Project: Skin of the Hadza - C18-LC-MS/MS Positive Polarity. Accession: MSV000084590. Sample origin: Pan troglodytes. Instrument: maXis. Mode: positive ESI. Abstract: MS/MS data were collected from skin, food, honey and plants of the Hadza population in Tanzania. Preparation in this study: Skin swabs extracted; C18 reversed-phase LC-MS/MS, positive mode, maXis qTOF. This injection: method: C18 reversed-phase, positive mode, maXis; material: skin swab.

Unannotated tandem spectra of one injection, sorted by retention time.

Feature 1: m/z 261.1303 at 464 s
[119.0471,39%] | [125.0963,38%] | [133.9605,44%] | [160.0889,52%] | [187.1347,40%] | [194.9330,44%] | [200.1304,54%] | [204.1755,6%] | [228.1925,4%] | [245.1126,30%] | [261.1275,100%]

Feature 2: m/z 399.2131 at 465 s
[80.9469,11%] | [126.1351,14%] | [138.1374,13%] | [139.1464,12%] | [174.1191,16%] | [178.1217,11%] | [225.0118,10%] | [233.2364,18%] | [243.0881,12%] | [246.2446,10%] | [294.8805,14%] | [305.3195,9%] | [321.3238,11%] | [328.1958,10%] | [352.7865,13%] | [359.3029,21%] | [363.3504,12%] | [377.9022,10%] | [397.2838,10%] | [397.3329,11%] | [397.4610,12%] | [399.2136,100%]

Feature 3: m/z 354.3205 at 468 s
[77.0072,14%] | [89.0447,16%] | [95.0371,19%] | [97.0460,14%] | [99.0441,11%] | [111.0728,13%] | [111.1189,12%] | [113.0751,18%] | [134.1016,13%] | [141.1686,12%] | [147.0805,23%] | [167.1235,13%] | [230.1440,16%] | [233.0820,13%] | [239.2231,12%] | [313.2919,42%] | [323.2268,15%] | [331.3030,100%] | [333.3301,13%] | [337.2957,12%] | [351.3026,12%] | [354.3220,62%]

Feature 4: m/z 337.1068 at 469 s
[112.1125,6%] | [114.0916,6%] | [125.1014,5%] | [127.1333,5%] | [140.1476,6%] | [149.1421,6%] | [151.1446,6%] | [155.1154,9%] | [195.2090,6%] | [198.8594,5%] | [210.9998,5%] | [211.2626,5%] | [225.1883,6%] | [237.2622,6%] | [241.2174,6%] | [257.2495,10%] | [258.2531,6%] | [265.1034,5%] | [279.7643,7%] | [294.3094,8%] | [296.1937,6%] | [337.1081,100%]

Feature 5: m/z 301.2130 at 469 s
[83.0843,10%] | [95.0895,13%] | [98.1057,11%] | [103.0713,11%] | [114.1364,9%] | [125.0970,10%] | [139.1397,9%] | [164.1120,11%] | [201.1227,10%] | [239.2483,11%] | [240.2424,14%] | [243.1351,13%] | [256.9766,11%] | [257.8155,9%] | [258.2530,24%] | [276.2669,14%] | [277.2669,10%] | [283.1732,15%] | [284.1946,10%] | [284.2817,20%] | [299.1778,16%] | [301.2131,100%]

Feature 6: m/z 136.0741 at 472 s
[109.0746,24%] | [136.0745,100%]

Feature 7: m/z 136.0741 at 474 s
[117.9658,60%] | [118.1232,42%] | [136.0776,100%]

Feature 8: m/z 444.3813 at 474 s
[107.9664,95%] | [170.1545,76%] | [208.2162,100%] | [209.0864,98%] | [254.2523,57%] | [267.8750,72%] | [282.8219,88%] | [301.2103,74%] | [303.2427,93%] | [330.2309,41%] | [331.2144,55%] | [333.1240,48%] | [333.2619,64%] | [338.3114,95%] | [349.7911,84%] | [384.1939,60%] | [385.3327,84%] | [426.3950,50%] | [435.1919,66%] | [437.2316,91%] | [442.3392,47%] | [442.3977,66%]

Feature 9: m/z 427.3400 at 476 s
[82.9464,28%] | [114.0933,32%] | [140.9061,37%] | [144.1221,33%] | [149.1319,35%] | [157.1023,35%] | [161.1274,42%] | [208.1755,27%] | [217.1925,28%] | [236.1419,33%] | [268.1119,33%] | [270.2158,28%] | [294.9418,28%] | [313.8407,39%] | [341.1947,27%] | [365.1336,29%] | [370.2115,33%] | [383.3089,33%] | [386.3116,31%] | [425.2825,66%] | [425.4327,33%] | [427.3385,100%]

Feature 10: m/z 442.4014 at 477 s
[80.9466,92%] | [136.0767,77%] | [164.8735,78%] | [186.1081,72%] | [260.2139,63%] | [263.1406,85%] | [268.1569,65%] | [295.1972,62%] | [328.2344,73%] | [329.2473,60%] | [342.2928,63%] | [349.3062,65%] | [358.1909,87%] | [371.2327,80%] | [373.1506,63%] | [373.2543,67%] | [400.2166,72%] | [401.7932,72%] | [402.3752,78%] | [410.3427,100%] | [425.3795,57%] | [440.3739,58%]

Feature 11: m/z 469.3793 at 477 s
[80.0476,29%] | [89.0612,37%] | [155.0552,35%] | [175.1458,30%] | [180.9904,26%] | [191.1844,36%] | [203.1739,37%] | [219.1805,36%] | [221.1892,29%] | [223.1154,37%] | [230.0855,39%] | [231.2178,28%] | [238.1191,25%] | [266.1778,30%] | [289.1110,46%] | [369.2129,44%] | [390.3347,30%] | [425.4041,29%] | [467.2573,27%] | [467.3132,32%] | [467.8033,32%] | [469.3779,100%]

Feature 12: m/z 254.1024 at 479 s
[87.0509,23%] | [98.0688,4%] | [172.0969,54%] | [173.0995,21%] | [173.1081,24%] | [173.1966,5%] | [183.1422,15%] | [192.1234,12%] | [194.1320,12%] | [212.1152,17%] | [222.1339,23%] | [231.9172,12%] | [239.1485,7%] | [254.0990,100%]

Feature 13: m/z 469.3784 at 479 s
[89.0538,47%] | [99.1210,40%] | [104.9750,28%] | [124.0337,26%] | [136.0677,28%] | [163.1501,28%] | [178.1108,35%] | [214.0918,29%] | [224.1981,33%] | [267.8677,44%] | [287.1687,29%] | [288.1758,31%] | [301.2094,37%] | [315.7171,45%] | [354.0756,35%] | [391.2040,30%] | [399.8395,28%] | [425.1753,38%] | [431.3304,36%] | [466.9015,38%] | [467.2968,28%] | [469.3816,100%]

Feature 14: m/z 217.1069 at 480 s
[97.1318,32%] | [109.1032,26%] | [122.0576,20%] | [134.9267,23%] | [145.0712,27%] | [154.9688,21%] | [176.0815,32%] | [198.1975,21%] | [217.1068,100%]

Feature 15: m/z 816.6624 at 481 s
[129.0570,52%] | [215.1466,33%] | [262.2452,58%] | [280.2643,100%] | [311.1069,39%] | [317.2882,46%] | [351.2127,45%] | [364.9176,34%] | [404.8052,38%] | [462.6933,42%] | [488.3486,41%] | [534.3386,45%] | [618.5877,52%] | [619.6046,53%] | [623.2399,33%] | [636.5905,38%] | [637.6015,35%] | [654.6070,84%] | [655.6046,75%] | [750.6401,36%] | [813.5005,37%] | [816.6623,68%]

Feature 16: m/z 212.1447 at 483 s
[94.0648,31%] | [96.9658,3%] | [130.0938,37%] | [133.0975,30%] | [169.0879,16%] | [169.9291,3%] | [170.1028,31%] | [184.1803,9%] | [193.1562,25%] | [197.0357,20%] | [212.1476,100%]

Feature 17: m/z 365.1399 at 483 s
[99.1256,24%] | [126.1514,19%] | [140.1456,21%] | [152.0459,18%] | [155.1208,13%] | [155.1803,14%] | [182.1921,12%] | [211.1852,15%] | [224.0209,15%] | [226.9509,15%] | [226.9886,17%] | [240.2211,13%] | [242.8599,18%] | [253.9045,15%] | [298.8488,15%] | [305.3036,18%] | [306.2806,17%] | [340.8331,13%] | [345.7990,15%] | [347.3053,17%] | [363.1817,13%] | [365.1396,100%]

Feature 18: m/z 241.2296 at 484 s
[113.1340,66%] | [127.1493,48%] | [139.1119,39%] | [178.0907,35%] | [182.0875,100%] | [189.1297,45%] | [218.0237,48%] | [222.1856,58%] | [241.2292,43%]

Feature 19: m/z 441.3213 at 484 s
[95.0897,18%] | [109.0997,16%] | [133.9846,19%] | [141.0745,14%] | [152.1488,15%] | [155.0564,19%] | [192.0942,18%] | [196.1663,17%] | [212.0818,14%] | [280.2641,18%] | [284.8242,13%] | [303.1328,15%] | [362.7499,14%] | [371.9141,19%] | [372.2439,13%] | [397.2660,21%] | [415.7970,14%] | [423.2124,17%] | [439.2016,13%] | [439.3897,13%] | [439.4183,15%] | [441.3233,100%]

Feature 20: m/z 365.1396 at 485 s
[90.9767,9%] | [100.1220,18%] | [141.1031,18%] | [183.1464,15%] | [184.8887,13%] | [194.0755,14%] | [197.1677,18%] | [224.0812,17%] | [226.9591,14%] | [247.1238,9%] | [253.2361,17%] | [277.2936,17%] | [285.1687,19%] | [296.1472,11%] | [315.2324,10%] | [325.9974,14%] | [326.2380,10%] | [335.6853,14%] | [348.2961,11%] | [349.3246,13%] | [363.3416,11%] | [365.1396,100%]

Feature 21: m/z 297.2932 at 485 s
[163.0727,46%] | [167.1166,34%] | [184.8894,46%] | [214.0993,42%] | [233.9065,17%] | [237.2235,41%] | [239.2335,29%] | [240.2463,21%] | [254.2980,24%] | [256.1466,44%] | [257.1149,28%] | [257.2524,100%] | [258.2702,43%] | [261.2278,34%] | [268.1107,34%] | [275.2567,50%] | [276.2583,12%] | [283.1812,36%] | [295.2343,21%] | [297.2922,91%]

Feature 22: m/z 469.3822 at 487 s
[188.1061,30%] | [251.1279,26%] | [253.0408,24%] | [253.0977,17%] | [267.0439,23%] | [303.1403,18%] | [312.7767,26%] | [337.1183,31%] | [351.2445,28%] | [353.1960,24%] | [368.1552,20%] | [375.0192,30%] | [379.3864,32%] | [410.8583,27%] | [422.4404,37%] | [428.4399,19%] | [429.1646,18%] | [467.2060,21%] | [467.2747,19%] | [467.3048,29%] | [467.3822,18%] | [469.3882,100%]

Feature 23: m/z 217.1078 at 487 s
[141.0983,15%] | [145.0675,20%] | [146.0606,20%] | [158.0843,23%] | [189.1218,22%] | [217.1053,100%]

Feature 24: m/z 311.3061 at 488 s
[80.9436,49%] | [103.0775,52%] | [113.0979,72%] | [115.0707,85%] | [153.8036,8%] | [157.1304,28%] | [159.0803,87%] | [194.1884,71%] | [197.1615,82%] | [203.1129,66%] | [210.1173,85%] | [215.2026,85%] | [251.1398,100%] | [253.0907,39%] | [253.2448,75%] | [265.2333,36%] | [266.1115,61%] | [266.1699,80%] | [269.1591,93%] | [271.2660,52%] | [272.2723,75%] | [311.3064,66%]

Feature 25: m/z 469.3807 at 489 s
[155.0583,38%] | [162.9093,37%] | [208.8793,34%] | [225.1761,33%] | [240.9541,23%] | [241.2319,23%] | [254.1020,31%] | [267.1528,36%] | [287.1716,31%] | [288.1528,28%] | [297.2858,21%] | [311.1315,31%] | [339.2077,41%] | [407.3735,39%] | [426.3824,26%] | [426.9080,26%] | [426.9902,29%] | [467.1819,37%] | [467.2827,45%] | [467.4741,27%] | [467.8224,57%] | [469.3815,100%]

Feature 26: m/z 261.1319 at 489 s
[130.9635,3%] | [142.0841,3%] | [144.0006,18%] | [160.0795,17%] | [173.1316,34%] | [191.1192,32%] | [203.8980,26%] | [230.1679,10%] | [243.1472,18%] | [246.1263,22%] | [248.0702,32%] | [261.1331,100%]

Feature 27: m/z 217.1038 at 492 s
[80.9465,27%] | [114.0631,10%] | [125.0828,36%] | [199.1749,38%] | [203.1452,40%] | [217.1049,100%]

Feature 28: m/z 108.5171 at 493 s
[86.5034,77%] | [88.5588,83%] | [92.6922,72%] | [99.5089,89%] | [108.5163,100%]

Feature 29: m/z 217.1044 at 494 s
[114.0673,34%] | [136.0763,20%] | [149.0923,22%] | [151.9413,27%] | [161.0786,13%] | [199.0709,16%] | [217.1049,100%]

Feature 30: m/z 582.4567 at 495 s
[91.0742,24%] | [98.0998,22%] | [113.1370,24%] | [123.9424,33%] | [133.0987,27%] | [156.9495,25%] | [175.0954,30%] | [195.1159,34%] | [233.1410,27%] | [239.1434,25%] | [276.1524,30%] | [333.1833,26%] | [352.8406,22%] | [415.2942,22%] | [443.1266,23%] | [461.7885,32%] | [469.3705,55%] | [469.3999,29%] | [493.4067,22%] | [565.4631,39%] | [566.4849,24%] | [582.4655,100%]

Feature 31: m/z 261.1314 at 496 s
[80.9465,31%] | [119.0491,33%] | [130.0587,30%] | [160.1137,40%] | [163.0504,3%] | [183.0958,34%] | [184.1006,31%] | [206.1885,28%] | [259.1145,38%] | [261.1295,100%]

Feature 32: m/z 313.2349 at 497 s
[81.0306,34%] | [85.0011,3%] | [105.0296,60%] | [139.0730,35%] | [142.0145,29%] | [147.0385,7%] | [149.0602,42%] | [150.0577,35%] | [152.0909,33%] | [153.1594,27%] | [201.0818,3%] | [213.9891,3%] | [242.2196,18%] | [255.1199,22%] | [256.1531,27%] | [272.1233,29%] | [294.1420,34%] | [311.2488,51%] | [311.2734,13%] | [311.3015,100%]

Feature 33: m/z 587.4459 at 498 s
[129.1037,16%] | [156.9995,18%] | [185.0650,13%] | [254.2126,15%] | [256.0673,13%] | [270.0775,14%] | [339.0373,14%] | [350.3506,22%] | [355.2613,16%] | [370.6884,16%] | [427.3822,17%] | [508.3260,12%] | [517.2177,15%] | [540.7428,12%] | [550.9852,14%] | [552.2974,15%] | [567.4119,13%] | [584.3627,13%] | [584.4164,28%] | [585.4435,12%] | [585.5270,13%] | [587.4520,100%]

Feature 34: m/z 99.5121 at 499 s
[88.0022,76%] | [97.0160,100%] | [99.5130,56%]

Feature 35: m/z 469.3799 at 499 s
[102.0518,18%] | [147.0868,16%] | [158.9662,20%] | [171.0104,18%] | [172.1151,15%] | [175.1167,15%] | [192.1503,15%] | [239.2338,19%] | [258.2545,22%] | [287.1843,18%] | [305.8256,13%] | [345.7440,26%] | [383.2997,14%] | [399.2938,16%] | [421.3535,16%] | [429.2916,19%] | [451.3596,15%] | [465.3891,14%] | [466.3031,29%] | [467.1836,14%] | [467.3662,45%] | [469.3818,100%]

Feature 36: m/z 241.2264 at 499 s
[85.1002,64%] | [114.0462,5%] | [163.9072,19%] | [172.0954,55%] | [198.2165,53%] | [200.1161,17%] | [208.1403,45%] | [241.2282,100%]

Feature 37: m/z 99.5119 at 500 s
[99.0945,52%] | [99.5156,100%]

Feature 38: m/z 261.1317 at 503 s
[90.9492,2%] | [112.0760,12%] | [112.9977,2%] | [124.9940,17%] | [136.0767,16%] | [162.0849,14%] | [175.1274,21%] | [184.0929,18%] | [184.8909,15%] | [185.1113,17%] | [219.1036,9%] | [245.2028,10%] | [261.1310,100%]

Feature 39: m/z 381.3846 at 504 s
[97.1042,43%] | [98.0922,39%] | [98.9803,39%] | [99.0495,36%] | [112.1139,48%] | [151.0485,47%] | [184.1711,36%] | [198.9985,46%] | [204.0817,36%] | [213.1121,42%] | [222.8719,42%] | [261.2669,44%] | [303.3000,61%] | [305.2629,36%] | [336.3729,38%] | [338.3421,100%] | [350.2022,48%] | [367.3623,39%] | [378.6821,47%] | [379.3188,72%] | [379.3709,85%] | [381.3801,76%]

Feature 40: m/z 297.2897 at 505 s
[80.9502,41%] | [139.1459,35%] | [140.0409,44%] | [161.0866,40%] | [164.1594,39%] | [177.9380,73%] | [205.1055,37%] | [209.9544,17%] | [215.2040,37%] | [228.1174,28%] | [237.1230,28%] | [238.1313,40%] | [239.1141,48%] | [240.1359,39%] | [251.2419,30%] | [253.2375,26%] | [256.9337,33%] | [257.0134,28%] | [266.1582,34%] | [276.1067,59%] | [295.2757,32%] | [297.2861,100%]

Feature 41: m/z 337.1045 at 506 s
[109.0988,5%] | [112.1118,5%] | [115.0975,5%] | [151.0923,6%] | [152.1426,5%] | [153.1694,6%] | [167.1790,7%] | [177.1043,5%] | [182.1878,7%] | [223.0528,6%] | [231.2025,5%] | [236.0526,5%] | [242.8454,4%] | [269.0984,5%] | [275.2021,5%] | [278.2880,4%] | [279.2341,6%] | [303.3137,5%] | [319.2802,5%] | [320.2365,4%] | [323.3358,5%] | [337.1056,100%]

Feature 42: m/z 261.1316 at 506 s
[119.0471,14%] | [147.0676,16%] | [164.1033,11%] | [195.0967,7%] | [201.1525,12%] | [202.1414,12%] | [216.1470,12%] | [243.1305,14%] | [245.1529,17%] | [255.1933,6%] | [261.1305,100%]

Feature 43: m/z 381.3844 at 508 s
[102.0699,26%] | [111.1161,26%] | [114.0921,33%] | [137.1316,31%] | [140.1067,28%] | [173.0183,27%] | [175.1167,26%] | [184.1494,30%] | [212.0683,25%] | [224.2332,39%] | [239.2185,33%] | [242.1271,26%] | [298.2931,33%] | [318.2472,30%] | [338.3419,66%] | [340.3824,30%] | [348.3033,41%] | [350.2802,27%] | [379.3135,26%] | [379.3599,25%] | [379.3866,30%] | [381.3838,100%]

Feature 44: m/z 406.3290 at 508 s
[81.0217,15%] | [85.0654,17%] | [152.0420,13%] | [161.1294,13%] | [178.1210,15%] | [199.1638,12%] | [220.8963,11%] | [249.1819,15%] | [250.1777,12%] | [257.2523,15%] | [266.1710,14%] | [327.7876,13%] | [337.1094,12%] | [360.3207,30%] | [361.3377,29%] | [362.3075,16%] | [362.3355,14%] | [363.9404,15%] | [381.1891,16%] | [404.2314,11%] | [404.2674,14%] | [406.3271,100%]

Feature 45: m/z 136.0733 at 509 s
[76.9352,35%] | [103.1353,5%] | [114.9802,29%] | [117.9605,18%] | [117.9843,12%] | [136.0753,100%]

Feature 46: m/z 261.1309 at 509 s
[98.0685,18%] | [119.0492,25%] | [132.9865,15%] | [175.1378,10%] | [192.1338,33%] | [219.1829,9%] | [261.1312,100%]

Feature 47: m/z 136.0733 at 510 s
[93.0564,32%] | [114.0038,12%] | [117.9605,31%] | [136.0695,100%]

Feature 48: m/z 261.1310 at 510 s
[104.0154,2%] | [137.0035,25%] | [163.9836,6%] | [166.0626,22%] | [166.0805,11%] | [184.0985,17%] | [192.1559,5%] | [210.9926,2%] | [246.1344,23%] | [261.1332,100%]

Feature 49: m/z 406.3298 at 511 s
[125.1384,8%] | [137.1292,13%] | [145.1234,12%] | [149.0197,9%] | [167.1558,11%] | [171.1482,8%] | [208.0400,9%] | [217.1038,9%] | [219.2093,12%] | [221.1750,13%] | [222.1777,9%] | [224.0754,11%] | [242.2323,8%] | [250.1762,9%] | [292.2767,9%] | [320.3004,10%] | [361.3225,9%] | [365.3527,8%] | [385.4124,10%] | [390.3736,11%] | [404.4033,9%] | [406.3283,100%]

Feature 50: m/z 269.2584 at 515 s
[127.1481,19%] | [133.9788,10%] | [145.8332,2%] | [172.0989,19%] | [186.1111,21%] | [194.1453,17%] | [195.0800,14%] | [208.1002,12%] | [211.0965,16%] | [225.1182,17%] | [226.1575,20%] | [230.1275,27%] | [251.1472,15%] | [269.2574,100%]

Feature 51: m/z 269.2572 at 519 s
[164.0980,22%] | [186.1114,100%] | [195.0659,36%] | [209.1252,35%] | [215.1453,34%] | [225.2135,8%] | [226.2530,21%] | [252.2225,32%] | [260.0787,21%] | [269.2598,58%]

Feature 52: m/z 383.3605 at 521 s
[83.0835,23%] | [95.0846,32%] | [128.1113,22%] | [142.1231,20%] | [142.1705,19%] | [152.1420,27%] | [152.1690,22%] | [166.1585,32%] | [180.1716,30%] | [184.8860,36%] | [194.1882,21%] | [208.2093,20%] | [223.2212,37%] | [247.9334,24%] | [250.2535,21%] | [269.2616,21%] | [320.3292,100%] | [321.3334,34%] | [330.3578,19%] | [338.3419,99%] | [339.3423,37%] | [381.3808,37%]

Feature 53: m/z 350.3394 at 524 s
[97.0983,7%] | [108.0849,5%] | [108.9922,5%] | [110.1076,6%] | [112.0816,5%] | [125.1332,6%] | [127.1182,9%] | [147.1173,6%] | [151.0963,6%] | [161.1359,8%] | [167.9217,7%] | [232.1149,5%] | [252.2465,7%] | [254.2271,5%] | [264.1976,5%] | [266.1304,5%] | [279.2223,6%] | [289.2881,6%] | [303.2979,5%] | [306.2829,5%] | [321.3056,8%] | [350.3397,100%]

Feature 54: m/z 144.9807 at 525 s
[99.0685,9%] | [103.9575,19%] | [104.0451,7%] | [111.0398,5%] | [116.1035,3%] | [121.9656,100%] | [131.9628,18%] | [134.0814,7%] | [144.9814,60%]

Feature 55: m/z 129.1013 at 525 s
[87.0567,23%] | [129.1024,100%]

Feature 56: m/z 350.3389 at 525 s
[80.9442,15%] | [101.0693,7%] | [107.0826,8%] | [121.0983,7%] | [143.1270,7%] | [162.9174,6%] | [168.1715,5%] | [180.8658,7%] | [184.2046,6%] | [200.8691,10%] | [210.1601,6%] | [253.0647,8%] | [254.2426,6%] | [268.2490,7%] | [277.1957,6%] | [278.0769,6%] | [306.1259,6%] | [307.2715,6%] | [309.2752,8%] | [321.3242,6%] | [348.3155,6%] | [350.3413,100%]

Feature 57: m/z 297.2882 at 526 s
[108.0765,40%] | [109.1021,55%] | [183.0838,57%] | [183.1349,40%] | [184.8896,57%] | [199.1342,38%] | [211.1095,45%] | [217.8821,29%] | [237.1272,18%] | [242.0881,24%] | [252.8718,27%] | [253.2260,29%] | [255.1310,44%] | [256.1355,40%] | [257.2408,8%] | [258.8089,29%] | [277.1792,34%] | [279.2120,13%] | [281.2122,50%] | [295.2733,24%] | [297.2841,100%]

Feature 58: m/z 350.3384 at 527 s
[97.0974,7%] | [109.1019,9%] | [111.1129,9%] | [125.0906,7%] | [127.1493,7%] | [135.1123,8%] | [137.1280,8%] | [141.1239,8%] | [177.1625,8%] | [184.9797,8%] | [211.0832,9%] | [227.1942,10%] | [233.8745,8%] | [292.2707,10%] | [303.2971,7%] | [305.2600,8%] | [308.3264,9%] | [311.1622,8%] | [321.3086,13%] | [348.1763,12%] | [348.2335,8%] | [350.3387,100%]

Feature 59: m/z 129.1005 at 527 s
[87.0566,7%] | [100.0722,10%] | [106.0153,9%] | [129.1020,100%]

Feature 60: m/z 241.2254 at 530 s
[76.8979,2%] | [114.9771,20%] | [125.0350,27%] | [129.1004,4%] | [155.0536,20%] | [158.0812,23%] | [171.9435,18%] | [199.1143,22%] | [203.1350,21%] | [211.1265,19%] | [218.0080,26%] | [241.2255,100%]

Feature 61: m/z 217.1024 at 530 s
[80.9460,32%] | [90.9716,30%] | [159.0927,27%] | [217.1020,100%]

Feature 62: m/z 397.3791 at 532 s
[85.1050,19%] | [95.0823,16%] | [109.0978,15%] | [111.1131,22%] | [125.1337,15%] | [143.0840,19%] | [147.1121,27%] | [158.9674,17%] | [161.1315,29%] | [163.1406,28%] | [175.1436,20%] | [201.1688,20%] | [222.2202,17%] | [257.2225,15%] | [261.2511,15%] | [286.8409,17%] | [337.1096,15%] | [350.3383,16%] | [352.3467,15%] | [379.3016,22%] | [395.4011,33%] | [397.3780,100%]

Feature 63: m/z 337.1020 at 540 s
[89.0586,4%] | [101.0733,4%] | [107.9712,5%] | [111.1174,4%] | [114.0921,5%] | [139.1120,4%] | [151.0937,4%] | [159.9392,4%] | [162.0532,4%] | [163.1459,3%] | [169.1087,4%] | [185.1612,4%] | [204.1028,5%] | [226.9489,4%] | [235.2420,4%] | [255.9002,4%] | [264.1651,4%] | [270.0953,4%] | [275.2397,4%] | [319.1747,5%] | [321.3024,4%] | [337.1024,100%]
